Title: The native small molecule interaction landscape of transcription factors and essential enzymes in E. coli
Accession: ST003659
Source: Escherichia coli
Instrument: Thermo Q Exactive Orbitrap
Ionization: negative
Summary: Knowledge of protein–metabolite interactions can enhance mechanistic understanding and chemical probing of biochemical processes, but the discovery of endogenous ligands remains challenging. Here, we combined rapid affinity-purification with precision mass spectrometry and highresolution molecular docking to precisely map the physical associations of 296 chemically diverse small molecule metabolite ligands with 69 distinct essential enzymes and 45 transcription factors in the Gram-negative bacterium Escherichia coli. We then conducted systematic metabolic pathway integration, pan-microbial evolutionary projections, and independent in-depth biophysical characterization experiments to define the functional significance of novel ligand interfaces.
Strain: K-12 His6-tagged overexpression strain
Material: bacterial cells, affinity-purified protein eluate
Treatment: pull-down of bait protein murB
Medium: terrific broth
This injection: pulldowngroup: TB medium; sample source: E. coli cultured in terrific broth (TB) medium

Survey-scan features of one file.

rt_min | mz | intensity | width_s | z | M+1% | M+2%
0.95 | 251.113 | 2.3e5 | 6 | - | - | -
0.95 | 165.018 | 2.2e5 | 6 | - | - | -
0.95 | 156.102 | 2.2e5 | 4 | - | - | -
0.95 | 227.092 | 2.1e5 | 6 | - | - | -
0.95 | 168.029 | 2.1e5 | 5 | - | - | -
0.95 | 110.035 | 2.1e5 | 7 | - | - | -
0.95 | 187.060 | 1.9e5 | 6 | - | - | -
0.95 | 198.076 | 1.9e5 | 6 | - | - | -
0.95 | 177.076 | 1.8e5 | 7 | - | - | -
0.95 | 117.054 | 1.7e5 | 9 | - | - | -
0.95 | 189.076 | 1.7e5 | 6 | - | - | -
0.95 | 126.018 | 1.7e5 | 5 | - | - | -
0.95 | 239.032 | 1.7e5 | 4 | - | - | -
0.95 | 249.097 | 1.6e5 | 6 | - | - | -
0.95 | 230.103 | 1.6e5 | 5 | - | - | -
0.95 | 124.003 | 1.5e5 | 5 | - | - | -
0.95 | 216.087 | 1.5e5 | 5 | - | - | -
0.95 | 201.076 | 1.5e5 | 9 | - | - | -
0.95 | 204.062 | 1.5e5 | 5 | - | - | -
0.97 | 144.964 | 4.8e6 | 6 | - | - | -
0.97 | 118.950 | 2.0e6 | 6 | - | - | -
0.97 | 260.892 | 1.5e6 | 5 | - | - | -
0.97 | 176.909 | 1.1e6 | 5 | - | - | -
0.97 | 238.910 | 1.1e6 | 5 | - | - | -
0.97 | 170.081 | 1.1e6 | 8 | - | - | -
0.97 | 164.956 | 7.8e5 | 6 | - | - | -
0.97 | 216.902 | 7.6e5 | 4 | - | - | -
0.97 | 220.899 | 5.9e5 | 5 | - | - | -
0.97 | 253.072 | 4.1e5 | 7 | - | - | -
0.97 | 806.132 | 4.1e5 | 6 | - | - | -
0.97 | 126.091 | 4.0e5 | 8 | - | - | -
0.97 | 178.906 | 3.8e5 | 5 | - | - | -
0.97 | 152.034 | 3.7e5 | 6 | - | - | -
0.97 | 277.129 | 3.4e5 | 7 | - | - | -
0.97 | 180.951 | 3.2e5 | 6 | - | - | -
0.97 | 215.092 | 2.3e5 | 13 | - | - | -
0.97 | 228.124 | 2.3e5 | 9 | - | - | -
0.97 | 151.039 | 2.2e5 | 9 | - | - | -
0.97 | 222.915 | 1.9e5 | 5 | - | - | -
0.97 | 131.070 | 1.7e5 | 9 | - | - | -
0.97 | 259.118 | 1.7e5 | 9 | - | - | -
0.97 | 381.119 | 1.7e5 | 5 | - | - | -
0.97 | 219.087 | 1.5e5 | 6 | - | - | -
0.97 | 203.092 | 1.4e5 | 7 | - | - | -
0.99 | 183.950 | 2.2e6 | 5 | - | - | -
0.99 | 223.943 | 1.5e6 | 7 | - | - | -
0.99 | 270.932 | 1.1e6 | 5 | - | - | -
0.99 | 186.938 | 1.1e6 | 6 | - | - | -
0.99 | 205.932 | 7.6e5 | 6 | - | - | -
0.99 | 248.949 | 7.4e5 | 6 | - | - | -
0.99 | 180.925 | 6.9e5 | 7 | - | - | -
0.99 | 121.028 | 6.7e5 | 18 | - | - | -
0.99 | 226.931 | 6.5e5 | 7 | - | - | -
0.99 | 251.938 | 5.6e5 | 6 | - | - | -
0.99 | 273.920 | 5.1e5 | 5 | - | - | -
0.99 | 158.943 | 4.7e5 | 9 | - | - | -
0.99 | 300.885 | 4.2e5 | 5 | - | - | -
0.99 | 248.913 | 4.2e5 | 6 | - | - | -
0.99 | 200.954 | 4.1e5 | 5 | - | - | -
0.99 | 292.903 | 3.8e5 | 7 | - | - | -
0.99 | 282.874 | 3.3e5 | 5 | - | - | -
0.99 | 288.887 | 3.3e5 | 5 | - | - | -
0.99 | 125.899 | 2.7e5 | 8 | - | - | -
0.99 | 247.922 | 2.7e5 | 5 | - | - | -
0.99 | 391.571 | 2.4e5 | 7 | 2 | 50 | -
0.99 | 240.947 | 2.3e5 | 7 | - | - | -
0.99 | 182.922 | 2.1e5 | 5 | - | - | -
1.01 | 107.007 | 1.6e6 | 8 | - | - | -
1.01 | 245.925 | 1.5e6 | 7 | - | - | -
1.01 | 277.972 | 1.1e6 | 8 | - | - | -
1.01 | 376.896 | 1.0e6 | 6 | - | - | -
1.01 | 310.924 | 1.0e6 | 6 | - | - | -
1.01 | 311.897 | 1.0e6 | 6 | - | - | -
1.01 | 224.915 | 9.5e5 | 33 | - | - | -
1.01 | 264.908 | 9.0e5 | 30 | - | - | -
1.01 | 123.901 | 7.9e5 | 9 | - | - | -
1.01 | 286.890 | 7.3e5 | 6 | - | - | -
1.01 | 352.862 | 7.0e5 | 19 | - | - | -
1.01 | 417.861 | 6.7e5 | 7 | - | - | -
1.01 | 351.889 | 6.5e5 | 6 | - | - | -
1.01 | 220.918 | 5.6e5 | 7 | - | - | -
1.01 | 289.915 | 5.1e5 | 7 | - | - | -
1.01 | 416.888 | 4.9e5 | 6 | - | - | -
1.01 | 375.923 | 4.5e5 | 6 | - | - | -
1.01 | 335.931 | 4.5e5 | 5 | - | - | -
1.01 | 198.936 | 4.1e5 | 36 | - | - | -
1.01 | 482.859 | 3.9e5 | 5 | - | - | -
1.01 | 246.898 | 3.8e5 | 6 | - | - | -
1.01 | 313.912 | 3.7e5 | 6 | - | - | -
1.01 | 379.884 | 3.3e5 | 6 | - | - | -
1.01 | 460.878 | 3.0e5 | 5 | - | - | -
1.01 | 314.886 | 2.9e5 | 6 | - | - | -
1.01 | 457.854 | 2.7e5 | 5 | - | - | -
1.01 | 212.000 | 2.6e5 | 6 | - | - | -
1.01 | 294.976 | 2.3e5 | 6 | - | - | -
1.01 | 500.817 | 2.1e5 | 5 | - | - | -
1.01 | 313.894 | 2.1e5 | 5 | - | - | -
1.01 | 342.971 | 2.1e5 | 5 | - | - | -
1.01 | 332.896 | 2.0e5 | 19 | - | - | -
1.01 | 354.859 | 2.0e5 | 5 | - | - | -
